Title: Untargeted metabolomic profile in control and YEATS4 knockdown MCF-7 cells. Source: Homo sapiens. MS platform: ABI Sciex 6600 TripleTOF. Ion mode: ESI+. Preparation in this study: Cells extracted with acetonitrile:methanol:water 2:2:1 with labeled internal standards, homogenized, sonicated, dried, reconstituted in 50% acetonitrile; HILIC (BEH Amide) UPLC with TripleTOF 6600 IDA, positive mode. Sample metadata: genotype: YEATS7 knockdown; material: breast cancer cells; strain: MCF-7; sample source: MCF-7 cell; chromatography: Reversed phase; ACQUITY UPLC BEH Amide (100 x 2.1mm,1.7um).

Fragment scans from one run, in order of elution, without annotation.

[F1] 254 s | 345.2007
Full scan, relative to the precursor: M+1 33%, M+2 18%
214.102[100.00]
285.168[51.86]
267.162[22.71]
168.094[17.75]
154.075[15.77]
86.099[15.62]
153.081[11.83]
82.999[10.61]
100.026[8.50]
170.056[8.50]

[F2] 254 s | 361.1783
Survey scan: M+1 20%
170.053[100.00]
98.977[82.37]
301.159[79.69]
230.081[61.91]
153.027[24.85]
320.125[24.85]
319.163[12.38]
284.125[12.20]
188.065[11.34]
56.966[7.33]

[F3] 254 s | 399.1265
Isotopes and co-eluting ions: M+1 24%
399.131[100.00]
286.040[41.50]
313.146[20.56]
301.157[17.79]
170.054[15.88]
230.077[14.76]
98.977[13.83]
154.940[8.30]
268.031[8.30]
270.046[8.30]

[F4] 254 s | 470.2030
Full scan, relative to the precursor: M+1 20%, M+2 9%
470.203[100.00]
357.103[2.62]
339.099[1.70]
399.125[1.28]
413.130[1.28]
228.029[0.85]
310.065[0.85]
354.122[0.85]

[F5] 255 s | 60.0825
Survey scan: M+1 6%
44.051[100.00]
45.061[9.22]
60.086[9.22]
42.043[4.61]
43.033[4.61]
43.921[4.61]
54.483[4.61]
58.065[4.61]
45.934[3.95]
48.009[3.95]

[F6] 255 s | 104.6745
61.085[100.00]
59.070[88.77]
60.083[62.99]
58.067[55.42]
44.050[51.76]
45.034[51.37]
46.039[32.64]
43.020[2.55]

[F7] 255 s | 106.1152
60.082[100.00]
58.066[79.15]
61.085[67.48]
47.038[36.28]
44.051[30.57]
59.072[19.38]
45.059[15.52]
46.038[15.52]
62.092[7.76]
41.041[3.88]

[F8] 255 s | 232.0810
85.029[100.00]
56.966[26.17]
100.980[26.17]
118.090[26.17]
56.003[13.09]
58.053[13.09]
60.081[13.09]
95.078[13.09]
98.972[13.09]
102.953[13.09]

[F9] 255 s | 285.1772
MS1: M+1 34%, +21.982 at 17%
86.099[100.00]
153.064[48.56]
154.077[48.56]
110.085[36.43]
165.059[36.43]
170.055[36.43]
239.165[36.43]
69.073[24.28]
108.068[24.28]
124.062[24.28]

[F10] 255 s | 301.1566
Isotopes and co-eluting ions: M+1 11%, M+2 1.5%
170.055[100.00]
56.966[19.89]
153.025[17.52]
86.096[15.49]
140.043[14.86]
188.065[13.27]
83.979[9.71]
124.048[9.31]
152.043[7.57]
301.154[6.23]

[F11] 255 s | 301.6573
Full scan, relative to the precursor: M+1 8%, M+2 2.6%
170.058[100.00]
56.965[37.06]
86.099[33.81]
179.059[30.08]
171.055[27.34]
153.027[23.84]
83.979[20.43]
140.045[17.03]
188.067[17.03]
154.030[13.62]

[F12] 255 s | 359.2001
170.053[100.00]
301.154[94.04]
86.098[27.22]
153.031[15.78]
200.062[15.78]
258.082[15.78]
284.123[15.78]
132.111[12.63]
188.069[9.47]
240.060[9.47]

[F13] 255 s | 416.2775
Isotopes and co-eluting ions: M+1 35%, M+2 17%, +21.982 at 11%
285.178[100.00]
303.189[20.63]
267.169[10.66]
129.056[4.57]
132.104[4.57]
154.077[4.57]
170.055[4.57]
301.157[4.57]
85.030[3.05]
86.099[3.05]

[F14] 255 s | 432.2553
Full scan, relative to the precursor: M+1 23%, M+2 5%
301.152[100.00]
285.178[11.52]
319.161[10.74]
170.055[6.56]
303.194[6.56]
337.120[6.56]
284.120[4.92]
86.099[3.28]
132.104[3.28]
153.032[3.28]

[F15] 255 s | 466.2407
335.143[100.00]
204.040[60.55]
301.166[33.13]
132.104[16.56]
176.046[16.56]
260.236[16.56]
52.036[8.28]
106.067[8.28]
130.920[8.28]
132.936[8.28]

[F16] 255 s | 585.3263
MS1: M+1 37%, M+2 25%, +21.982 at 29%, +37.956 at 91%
454.227[100.00]
472.229[27.32]
490.248[9.03]
585.320[9.03]
48.967[4.52]
52.049[4.52]
77.045[4.52]
80.935[4.52]
100.935[4.52]
116.934[4.52]

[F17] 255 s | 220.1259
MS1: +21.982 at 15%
90.057[100.00]
72.045[61.82]
124.079[61.08]
98.026[59.38]
85.068[34.11]
43.019[32.40]
70.030[31.18]
67.054[20.20]
95.051[19.36]
57.070[18.48]

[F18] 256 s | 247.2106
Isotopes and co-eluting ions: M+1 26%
104.109[100.00]
90.058[12.38]
72.046[6.30]
60.083[6.05]
118.090[5.92]
124.083[5.76]
98.029[4.69]
70.067[2.72]
95.053[2.72]
67.056[2.04]

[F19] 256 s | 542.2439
411.150[100.00]
429.165[11.62]
542.248[9.46]
104.109[4.65]
363.128[3.49]
410.133[3.49]
58.069[2.32]
97.918[2.32]
129.904[2.32]
177.109[2.32]

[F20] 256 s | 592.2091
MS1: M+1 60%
461.105[100.00]
427.132[21.06]
479.138[6.74]
411.156[5.05]
495.678[5.05]
95.127[3.37]
129.047[3.37]
393.067[3.37]
407.999[3.37]
413.073[3.37]

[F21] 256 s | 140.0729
98.979[100.00]
54.988[60.01]
71.953[37.26]
56.967[10.41]
96.084[3.69]
55.958[2.46]
81.064[2.46]

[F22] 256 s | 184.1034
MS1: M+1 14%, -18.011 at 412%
83.000[100.00]
111.005[78.42]
101.011[44.46]
98.980[15.01]
43.018[6.00]
54.988[6.00]
67.058[6.00]
71.954[6.00]
78.086[6.00]
84.995[6.00]

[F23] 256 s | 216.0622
98.976[100.00]
172.069[31.88]
142.019[13.27]
54.988[8.84]
58.069[8.84]
82.999[8.84]
84.994[8.84]
97.973[8.84]
99.094[8.84]
113.006[8.84]

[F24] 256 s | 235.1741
118.090[100.00]
84.962[3.71]
98.973[3.71]
104.108[3.71]
111.048[3.71]
170.056[3.71]

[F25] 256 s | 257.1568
98.977[100.00]
140.071[68.70]
216.060[15.65]
96.080[14.81]
86.100[10.99]
154.940[8.79]
172.073[8.79]
56.966[6.59]
214.960[6.59]
54.987[4.39]

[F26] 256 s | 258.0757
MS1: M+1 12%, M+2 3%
98.977[100.00]
128.005[96.44]
156.004[22.78]
210.052[16.04]
200.066[10.11]
140.073[8.09]
192.034[8.09]
84.013[6.07]
99.980[6.07]
137.993[6.07]

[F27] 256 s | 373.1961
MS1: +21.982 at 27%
242.093[100.00]
184.085[63.82]
98.977[19.36]
112.062[14.51]
243.131[14.51]
325.182[14.51]
128.011[9.68]
155.997[9.68]
202.095[9.68]
210.047[9.68]

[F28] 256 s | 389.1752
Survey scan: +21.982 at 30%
258.070[100.00]
200.060[16.56]
210.052[7.93]
128.006[7.62]
276.090[5.89]
184.001[3.53]
240.062[3.53]
156.039[2.35]
242.097[2.35]
348.013[2.35]

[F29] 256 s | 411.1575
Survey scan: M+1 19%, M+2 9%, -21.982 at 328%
281.084[100.00]
411.155[88.33]
258.075[81.69]
280.049[81.69]
329.050[81.69]
363.136[81.69]
393.142[81.69]
328.044[49.02]
200.060[32.69]
222.050[32.69]

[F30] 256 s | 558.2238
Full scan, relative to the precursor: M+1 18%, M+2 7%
427.120[100.00]
558.223[13.38]
445.125[4.54]
379.108[3.03]
492.678[3.03]

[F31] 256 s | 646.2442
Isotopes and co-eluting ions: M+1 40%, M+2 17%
515.135[100.00]
427.114[27.71]
455.230[10.88]
397.112[7.25]
467.109[7.25]
497.140[7.25]
586.109[7.25]
92.935[3.63]
97.914[3.63]
125.993[3.63]

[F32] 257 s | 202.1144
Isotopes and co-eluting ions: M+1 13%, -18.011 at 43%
156.046[100.00]
118.066[73.10]
119.076[69.48]
91.056[21.73]
98.023[16.30]
100.977[16.30]
102.974[16.30]
142.093[16.30]
65.039[10.86]
67.056[10.86]

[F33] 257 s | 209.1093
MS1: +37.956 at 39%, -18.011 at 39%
98.979[100.00]
45.035[50.00]
60.084[50.00]
67.040[50.00]
87.048[50.00]
92.111[50.00]
100.096[50.00]
100.973[50.00]
102.958[50.00]
104.106[50.00]

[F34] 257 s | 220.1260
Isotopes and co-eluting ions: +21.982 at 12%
90.057[100.00]
98.026[61.67]
124.079[61.62]
72.045[55.66]
70.030[30.54]
43.019[27.29]
85.068[27.25]
95.051[24.43]
67.055[17.36]
57.070[15.11]

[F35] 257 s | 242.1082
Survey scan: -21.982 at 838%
98.979[100.00]
90.057[42.60]
72.046[20.97]
85.066[18.09]
99.980[16.49]
98.028[12.88]
124.083[12.88]
242.108[12.88]
57.069[10.30]
59.049[7.73]

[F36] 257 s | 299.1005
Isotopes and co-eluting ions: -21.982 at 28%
128.006[100.00]
258.075[99.41]
200.066[85.69]
210.052[39.14]
240.066[25.29]
156.000[19.60]
184.001[7.64]
56.966[5.73]
98.983[5.73]
158.018[5.73]

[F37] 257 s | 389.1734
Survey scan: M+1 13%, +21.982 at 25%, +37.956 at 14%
258.073[100.00]
200.066[27.66]
128.006[14.00]
276.083[7.89]
176.074[5.92]
210.052[5.92]
240.068[5.92]
129.060[3.95]
146.014[3.95]
156.000[3.95]

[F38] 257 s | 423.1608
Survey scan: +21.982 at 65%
258.073[100.00]
276.086[15.64]
67.926[10.42]
128.010[10.42]
140.081[10.42]
200.060[10.42]
282.096[10.42]
330.986[10.42]
337.135[10.42]
76.915[5.21]

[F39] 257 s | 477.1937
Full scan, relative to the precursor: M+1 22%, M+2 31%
258.077[100.00]
459.170[33.33]
417.124[19.01]
200.066[12.67]
276.086[12.67]
310.198[12.67]
346.039[12.67]
347.132[12.67]
349.196[12.67]
356.044[12.67]

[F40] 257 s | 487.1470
427.126[100.00]
356.052[18.81]
477.201[18.81]
241.058[12.54]
258.066[12.54]
329.045[12.54]
347.124[12.54]
379.117[12.54]
386.143[12.54]
445.146[12.54]

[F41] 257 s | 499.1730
499.178[100.00]
280.063[39.99]
369.122[39.99]
451.152[39.99]
481.188[39.99]
487.200[39.99]
52.076[20.00]
86.021[20.00]
123.083[20.00]
124.037[20.00]

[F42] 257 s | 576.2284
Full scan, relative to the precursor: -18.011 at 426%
411.135[100.00]
445.131[100.00]
576.230[75.00]
280.689[50.00]
454.214[50.00]
491.070[50.00]
499.160[50.00]
142.125[25.00]
151.908[25.00]
185.941[25.00]

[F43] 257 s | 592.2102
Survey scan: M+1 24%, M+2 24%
461.108[100.00]
592.215[21.53]
427.132[16.15]
68.991[5.38]
76.044[5.38]
172.992[5.38]
210.129[5.38]
232.237[5.38]
241.881[5.38]
254.834[5.38]

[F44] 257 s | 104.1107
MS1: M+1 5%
60.083[100.00]
58.067[70.07]
44.051[29.25]
45.037[26.22]
104.111[8.81]
59.075[5.63]

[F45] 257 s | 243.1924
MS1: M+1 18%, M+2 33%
104.111[100.00]
60.083[20.26]
58.066[11.77]

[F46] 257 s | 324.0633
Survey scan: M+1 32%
104.108[100.00]
204.042[67.24]
241.995[36.84]
98.978[24.84]
136.939[22.49]
67.979[13.49]
192.965[13.49]
222.055[13.49]
240.995[13.49]
268.034[13.49]

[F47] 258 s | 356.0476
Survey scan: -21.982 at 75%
256.970[100.00]
98.978[12.50]
86.096[6.25]
160.041[6.25]
196.946[6.25]
253.052[6.25]
296.962[6.25]
324.144[6.25]
130.066[3.12]
136.936[3.12]

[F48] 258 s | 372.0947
312.081[100.00]
104.114[48.83]
198.983[48.83]
156.006[36.62]
287.044[36.62]
86.096[24.41]
129.058[24.41]
256.973[24.41]
312.935[24.41]
323.651[24.41]

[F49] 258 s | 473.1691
256.973[100.00]
413.148[100.00]
312.073[66.70]
341.147[66.70]
342.137[66.70]
411.136[66.70]
414.975[66.70]
453.156[66.70]
130.039[33.35]
142.050[33.35]

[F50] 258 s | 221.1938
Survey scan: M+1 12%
104.110[100.00]
60.082[5.66]

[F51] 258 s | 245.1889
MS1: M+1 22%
104.110[100.00]
60.082[5.17]
102.970[4.62]
67.983[2.96]

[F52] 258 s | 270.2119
104.110[100.00]
60.081[2.73]

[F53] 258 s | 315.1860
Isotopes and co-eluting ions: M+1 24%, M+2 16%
104.110[100.00]
256.970[4.05]
98.978[2.84]
60.081[2.59]

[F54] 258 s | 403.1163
362.034[100.00]
214.959[27.20]
104.114[21.77]
204.038[21.77]
270.978[21.77]
269.970[16.32]
114.886[10.88]
238.004[10.88]
255.987[10.88]
260.964[10.88]

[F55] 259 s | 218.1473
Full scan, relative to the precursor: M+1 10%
85.032[100.00]
60.082[3.14]
57.035[2.17]

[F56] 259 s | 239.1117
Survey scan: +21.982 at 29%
85.030[100.00]
98.976[18.18]
136.080[10.86]
91.057[5.24]
119.055[3.47]
60.084[2.73]
57.035[2.15]
144.105[2.15]

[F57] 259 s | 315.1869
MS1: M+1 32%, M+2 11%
104.108[100.00]
98.976[11.22]
256.970[7.31]
173.070[3.65]
214.956[3.65]

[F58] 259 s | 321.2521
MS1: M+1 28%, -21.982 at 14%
104.109[100.00]
170.058[3.94]
59.073[2.62]
60.082[2.62]
86.103[2.62]
132.108[2.62]
198.108[2.62]

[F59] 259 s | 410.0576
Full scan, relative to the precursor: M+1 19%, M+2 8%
328.047[100.00]
214.961[19.18]
204.040[13.60]
252.060[11.95]
346.071[9.16]
238.004[6.85]
369.106[5.67]
104.108[4.96]
230.080[3.97]
410.062[3.97]

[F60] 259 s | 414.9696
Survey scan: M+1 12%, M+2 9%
256.970[100.00]
314.072[20.69]
312.076[16.31]
357.120[12.41]
270.062[9.93]
328.055[9.93]
243.052[7.45]
289.062[7.45]
320.128[7.45]
60.977[4.97]

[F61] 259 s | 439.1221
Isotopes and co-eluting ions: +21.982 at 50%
210.056[100.00]
357.117[79.98]
439.121[60.01]
78.926[39.99]
176.072[39.99]
207.133[39.99]
256.968[39.99]
286.040[39.99]
308.081[39.99]
312.933[39.99]

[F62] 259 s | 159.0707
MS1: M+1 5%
98.978[100.00]
54.989[19.10]
71.956[12.93]
130.069[8.58]
115.057[6.43]
132.085[6.43]
56.967[4.29]
85.036[4.29]
105.074[4.29]
117.065[4.29]

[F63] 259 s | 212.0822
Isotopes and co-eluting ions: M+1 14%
212.081[100.00]
167.082[28.10]
166.076[13.04]
170.036[5.42]
126.041[5.27]
168.088[4.75]
197.053[4.43]
171.042[3.27]
82.064[3.01]
99.028[1.27]

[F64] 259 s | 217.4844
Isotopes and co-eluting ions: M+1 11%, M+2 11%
85.030[100.00]
60.082[4.30]
57.034[3.31]

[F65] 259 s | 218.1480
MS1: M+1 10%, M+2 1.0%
85.032[100.00]
60.083[3.54]
57.035[2.28]

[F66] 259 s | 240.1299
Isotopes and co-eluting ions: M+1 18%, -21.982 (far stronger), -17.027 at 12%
85.030[100.00]
60.082[3.07]

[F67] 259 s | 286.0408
98.979[100.00]
172.950[87.40]
154.939[71.44]
204.048[71.44]
67.983[42.85]
147.018[42.85]
170.053[42.85]
176.046[42.85]
184.954[42.85]
222.057[42.85]

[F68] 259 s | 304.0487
56.964[100.00]
67.980[100.00]
156.043[100.00]
170.053[100.00]
69.069[50.00]
86.102[50.00]
98.980[50.00]
102.973[50.00]
104.871[50.00]
104.995[50.00]

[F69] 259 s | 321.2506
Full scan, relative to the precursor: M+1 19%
104.109[100.00]

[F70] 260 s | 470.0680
104.109[100.00]
328.042[26.92]
214.963[20.19]
182.058[13.46]
252.071[13.46]
325.058[13.46]
339.112[13.46]
368.984[13.46]
385.076[13.46]
410.060[13.46]

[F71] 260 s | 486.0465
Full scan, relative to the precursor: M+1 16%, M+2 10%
328.050[100.00]
486.042[59.08]
346.060[29.79]
214.963[19.86]
312.945[19.86]
470.195[19.86]
142.833[9.93]
155.079[9.93]
196.822[9.93]
212.800[9.93]

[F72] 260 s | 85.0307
42.034[100.00]
44.016[20.00]
40.960[17.14]
43.039[17.14]
45.001[17.14]
49.954[17.14]
51.038[17.14]
53.056[17.14]
57.053[17.14]
62.079[17.14]

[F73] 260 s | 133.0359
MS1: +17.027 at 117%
87.102[100.00]
44.051[90.72]
43.056[66.80]
45.053[65.09]
41.039[61.47]
70.076[60.55]
42.043[41.33]
61.011[29.42]
86.100[25.85]
57.059[18.43]

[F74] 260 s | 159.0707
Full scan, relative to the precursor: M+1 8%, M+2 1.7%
98.978[100.00]
54.985[30.81]
71.953[13.65]
85.030[8.22]
117.063[8.22]
115.059[6.16]
56.968[4.11]
87.098[4.11]
130.074[4.11]
132.082[4.11]

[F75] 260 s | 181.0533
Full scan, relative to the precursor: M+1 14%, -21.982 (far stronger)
98.978[100.00]
54.987[6.37]
71.956[2.59]

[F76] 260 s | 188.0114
98.979[100.00]
118.066[26.73]
146.062[9.62]
71.953[6.18]
81.998[6.18]
91.058[6.18]
56.967[4.94]
143.073[4.94]
54.990[3.71]
115.060[3.71]

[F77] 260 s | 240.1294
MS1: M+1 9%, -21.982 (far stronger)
98.976[100.00]
99.985[48.46]
81.999[32.30]
100.112[32.30]
118.068[32.30]
120.060[32.30]
140.994[32.30]
198.979[32.30]
40.963[16.15]
45.974[16.15]

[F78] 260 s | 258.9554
98.978[100.00]
154.937[46.00]
99.981[30.66]
55.009[15.33]
81.984[15.33]
93.986[15.33]
100.976[15.33]
112.047[15.33]
120.880[15.33]
156.000[15.33]

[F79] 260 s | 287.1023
104.108[100.00]
98.975[43.75]
112.009[43.75]
156.006[43.75]
188.013[43.75]
214.958[43.75]
102.951[29.17]
142.004[29.17]
161.052[29.17]
63.044[14.59]

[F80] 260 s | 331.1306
170.056[100.00]
230.080[73.19]
112.009[66.50]
156.000[58.84]
98.978[50.24]
116.005[20.09]
188.063[20.09]
199.993[20.09]
214.962[20.09]
56.967[10.05]

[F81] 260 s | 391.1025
149.029[100.00]
71.087[50.20]
156.009[50.20]
230.088[50.20]
243.964[50.20]
132.105[33.47]
167.042[33.47]
170.058[33.47]
243.107[33.47]
261.984[33.47]

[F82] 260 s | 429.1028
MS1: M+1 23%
328.050[100.00]
218.145[32.08]
85.030[11.49]
214.960[11.49]
325.055[11.49]
346.060[11.49]
237.998[7.66]
271.023[7.66]
281.056[7.66]
286.045[7.66]

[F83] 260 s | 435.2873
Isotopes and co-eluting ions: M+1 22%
218.149[100.00]
85.032[11.52]
159.068[5.66]

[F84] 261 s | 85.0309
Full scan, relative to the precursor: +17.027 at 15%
42.036[100.00]
41.042[66.65]
54.970[33.33]
57.032[33.33]
40.006[28.56]
40.930[28.56]
42.938[28.56]
47.900[28.56]
49.015[28.56]
49.942[28.56]

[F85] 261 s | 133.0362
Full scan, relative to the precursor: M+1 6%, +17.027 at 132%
61.012[100.00]
87.102[73.29]
41.039[66.36]
44.981[60.21]
44.050[55.52]
70.074[50.88]
72.003[37.70]
58.997[31.05]
42.042[27.00]
70.996[19.43]

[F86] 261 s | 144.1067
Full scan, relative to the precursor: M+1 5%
84.082[100.00]
102.975[67.29]
58.981[53.86]
43.956[26.93]
58.070[26.93]
75.947[26.93]
56.053[13.46]
57.033[13.46]
61.009[13.46]
68.054[13.46]

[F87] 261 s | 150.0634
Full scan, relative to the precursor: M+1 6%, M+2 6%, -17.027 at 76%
61.012[100.00]
56.051[74.02]
87.029[6.00]
74.025[5.95]
44.982[2.25]
102.058[2.04]

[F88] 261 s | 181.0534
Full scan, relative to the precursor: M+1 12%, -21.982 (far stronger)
98.979[100.00]
54.987[6.99]
71.953[4.04]

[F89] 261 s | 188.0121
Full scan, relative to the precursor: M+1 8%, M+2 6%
98.980[100.00]
118.068[29.66]
56.966[16.20]
81.997[11.20]
54.986[10.60]
71.960[5.95]
86.960[5.95]
91.057[5.95]
103.927[5.95]
143.078[5.95]

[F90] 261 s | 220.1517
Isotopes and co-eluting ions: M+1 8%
85.032[100.00]
87.035[71.83]
86.034[52.64]
60.081[10.05]
57.034[5.20]
58.038[2.37]
146.115[2.37]

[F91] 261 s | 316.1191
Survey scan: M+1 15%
98.978[100.00]
183.004[57.91]
105.116[11.40]
100.118[6.84]
104.109[6.84]
112.994[6.84]
57.071[4.56]
70.070[4.56]
102.955[4.56]
142.002[4.56]

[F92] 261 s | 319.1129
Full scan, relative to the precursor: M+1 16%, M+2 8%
188.011[100.00]
81.997[20.15]
142.002[17.19]
102.953[15.37]
56.966[12.37]
170.055[11.71]
86.100[6.54]
98.978[6.54]
118.950[6.54]
144.018[6.54]

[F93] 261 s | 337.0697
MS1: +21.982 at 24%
188.011[100.00]
81.998[27.81]
142.004[15.22]
56.966[14.39]
102.954[12.55]
103.926[11.00]
144.018[5.85]
337.071[5.75]
109.995[5.10]
118.950[5.10]

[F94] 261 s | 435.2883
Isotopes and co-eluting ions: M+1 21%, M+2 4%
218.145[100.00]
85.030[13.76]
159.071[6.66]
60.083[3.07]
188.013[3.07]

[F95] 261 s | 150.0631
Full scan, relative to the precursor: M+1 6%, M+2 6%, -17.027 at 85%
61.013[100.00]
56.052[66.21]
74.027[5.35]
87.030[5.12]

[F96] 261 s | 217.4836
85.032[100.00]
60.082[4.84]
61.012[4.24]
57.035[2.64]
56.051[2.62]

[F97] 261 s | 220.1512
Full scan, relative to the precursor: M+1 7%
85.030[100.00]
87.034[47.44]
86.034[37.43]
60.081[4.39]
57.034[3.99]

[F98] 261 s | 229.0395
81.997[100.00]
56.966[85.55]
103.926[45.46]
142.001[29.98]
94.000[28.83]
85.032[24.89]
79.982[17.80]
71.953[16.13]
118.952[13.35]
86.962[11.64]

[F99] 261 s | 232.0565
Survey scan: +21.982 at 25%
85.032[100.00]
82.999[75.54]
126.042[70.85]
111.004[51.32]
139.027[45.31]
61.010[40.11]
112.028[35.28]
104.053[31.64]
113.013[27.34]
154.042[27.34]

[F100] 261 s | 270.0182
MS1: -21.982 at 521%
104.109[100.00]
81.999[42.75]
188.015[41.70]
102.955[29.64]
56.966[28.27]
142.004[23.99]
103.927[15.69]
118.952[13.77]
112.012[7.20]
109.998[6.71]

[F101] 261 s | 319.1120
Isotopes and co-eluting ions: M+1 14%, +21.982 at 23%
188.013[100.00]
56.967[23.51]
102.954[16.38]
142.007[15.61]
144.017[15.59]
81.999[13.39]
104.109[7.95]
170.053[7.84]
112.009[7.39]
119.923[6.77]

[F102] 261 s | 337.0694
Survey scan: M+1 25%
188.011[100.00]
81.997[14.39]
56.966[13.42]
102.954[11.76]
142.006[8.72]
112.009[6.29]
206.024[4.95]
337.068[4.40]
83.979[4.19]
118.947[4.02]

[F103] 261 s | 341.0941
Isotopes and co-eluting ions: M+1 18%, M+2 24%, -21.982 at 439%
188.011[100.00]
214.962[59.77]
192.003[43.12]
167.022[34.50]
210.021[25.88]
300.153[25.88]
56.968[17.25]
72.962[17.25]
81.998[17.25]
98.979[17.25]

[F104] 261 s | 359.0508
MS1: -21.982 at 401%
359.055[100.00]
257.976[19.96]
98.978[14.97]
214.960[14.97]
256.977[14.97]
126.953[9.98]
188.015[9.98]
209.993[9.98]
240.110[9.98]
240.999[9.98]

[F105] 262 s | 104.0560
60.084[100.00]
58.067[75.39]
45.036[27.03]
44.052[24.48]
59.076[6.32]
43.019[2.56]

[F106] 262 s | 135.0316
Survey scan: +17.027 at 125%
58.068[100.00]
60.082[99.85]
46.074[27.47]
104.111[26.29]
44.050[24.46]
45.055[13.70]
46.978[10.96]
63.009[10.96]
89.116[10.96]
41.035[8.22]

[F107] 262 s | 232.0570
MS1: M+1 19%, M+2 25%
85.029[100.00]
61.011[90.77]
83.000[50.83]
139.032[48.44]
111.005[47.17]
112.029[38.11]
126.044[35.55]
104.053[29.74]
113.010[29.74]
138.046[29.74]

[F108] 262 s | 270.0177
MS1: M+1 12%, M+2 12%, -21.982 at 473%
104.109[100.00]
188.013[93.80]
56.966[67.63]
81.998[64.65]
142.004[63.48]
109.995[34.94]
118.950[27.47]
102.954[24.67]
112.010[22.56]
103.929[13.42]

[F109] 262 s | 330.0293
188.013[100.00]
198.981[52.83]
81.998[52.05]
104.111[41.26]
56.966[24.76]
270.022[24.76]
70.068[16.50]
93.999[16.50]
98.986[16.50]
102.957[16.50]

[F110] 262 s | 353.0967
188.011[100.00]
204.038[90.82]
312.073[18.75]
198.983[17.37]
56.963[12.54]
142.004[12.54]
222.052[12.54]
147.020[10.03]
160.049[10.03]
353.096[10.03]

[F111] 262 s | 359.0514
204.040[100.00]
256.979[100.00]
257.976[100.00]
165.983[75.00]
188.015[75.00]
301.154[75.00]
98.979[50.00]
133.035[50.00]
142.002[50.00]
170.053[50.00]

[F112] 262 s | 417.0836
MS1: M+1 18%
417.090[100.00]
359.050[28.66]
286.049[21.50]
304.000[21.50]
257.976[14.33]
268.024[14.33]
357.114[14.33]
375.001[14.33]
376.006[14.33]
412.399[14.33]

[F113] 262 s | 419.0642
401.107[100.00]
419.061[97.90]
359.060[59.38]
149.024[44.53]
270.011[44.53]
228.025[29.69]
288.028[29.69]
304.005[29.69]
375.078[29.69]
417.087[29.69]

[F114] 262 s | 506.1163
506.113[100.00]
357.047[6.41]
488.165[6.41]
349.057[3.21]
375.067[3.21]
446.057[3.21]
144.068[1.60]
179.018[1.60]
205.871[1.60]
312.925[1.60]

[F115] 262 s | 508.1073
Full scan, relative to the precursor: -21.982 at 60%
508.107[100.00]
506.110[45.95]
359.058[21.33]
490.149[15.99]
132.104[10.66]
172.047[10.66]
88.969[5.33]
235.039[5.33]
251.195[5.33]
270.032[5.33]

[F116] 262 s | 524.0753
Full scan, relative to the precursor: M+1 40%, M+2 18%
524.077[100.00]
506.120[24.58]
359.058[3.27]
375.086[3.27]
492.594[3.27]
508.123[3.27]
146.013[1.64]
172.040[1.64]
264.266[1.64]
321.669[1.64]

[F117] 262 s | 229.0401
81.997[100.00]
56.966[70.51]
142.004[56.93]
94.001[54.79]
103.929[31.25]
86.960[16.20]
98.961[12.96]
118.947[12.96]
79.985[9.72]
84.962[9.72]

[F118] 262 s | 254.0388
104.054[100.00]
81.998[60.01]
172.034[60.01]
56.966[39.99]
61.013[39.99]
103.930[39.99]
42.033[20.00]
59.049[20.00]
70.067[20.00]
71.958[20.00]
